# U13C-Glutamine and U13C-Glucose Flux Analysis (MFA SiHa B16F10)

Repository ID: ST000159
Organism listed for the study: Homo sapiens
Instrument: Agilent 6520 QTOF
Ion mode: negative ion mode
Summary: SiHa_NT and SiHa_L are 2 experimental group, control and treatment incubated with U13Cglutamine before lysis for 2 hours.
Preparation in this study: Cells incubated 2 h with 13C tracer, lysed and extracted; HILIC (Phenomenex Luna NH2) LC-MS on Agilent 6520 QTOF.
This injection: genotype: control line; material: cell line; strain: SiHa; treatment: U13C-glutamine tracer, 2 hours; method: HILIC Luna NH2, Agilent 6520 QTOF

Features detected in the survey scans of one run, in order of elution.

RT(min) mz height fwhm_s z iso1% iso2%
3.40 912.576 1.2e3 24 - - -
3.42 223.100 2.1e3 18 - - -
3.42 738.528 1.6e3 19 - - -
3.42 177.041 1.4e3 64 - - -
3.42 275.105 1.3e3 31 - - -
3.45 769.507 1.7e3 22 1 52 -
3.45 739.533 1.4e3 18 - - -
3.47 298.072 1.5e3 16 - - -
3.47 166.051 1.3e3 19 - - -
3.47 356.170 1.1e3 11 - - -
3.49 328.118 2.5e3 41 - - -
3.50 207.136 3.3e3 17 - - -
3.50 235.179 1.2e3 26 - - -
3.50 318.096 1.1e3 11 - - -
3.50 397.334 1.0e3 24 - - -
3.52 799.547 2.0e3 17 - - -
3.52 247.057 1.3e3 20 - - -
3.52 338.112 1.1e3 7 - - -
3.54 737.529 2.7e3 30 - - -
3.54 330.252 2.0e3 18 - - -
3.54 307.263 1.6e3 21 - - -
3.54 425.363 1.0e3 21 - - -
3.55 719.486 3.3e3 20 1 49 -
3.55 790.534 1.9e3 10 - - -
3.55 508.299 1.6e3 24 - - -
3.55 210.087 1.2e3 15 - - -
3.55 313.235 1.1e3 18 - - -
3.55 201.025 1.1e3 15 - - -
3.55 812.543 1.0e3 29 - - -
3.57 331.266 2.2e3 38 1 24 -
3.57 334.145 1.6e3 70 - - -
3.57 398.126 1.3e3 6 - - -
3.57 760.506 1.1e3 22 - - -
3.57 510.310 1.0e3 20 - - -
3.59 163.060 1.5e3 41 - - -
3.59 61.989 1.3e3 38 - - -
3.59 201.028 1.1e3 12 - - -
3.60 284.041 3.3e3 113 - - -
3.60 224.089 3.1e3 65 - - -
3.60 305.247 2.8e3 19 1 24 -
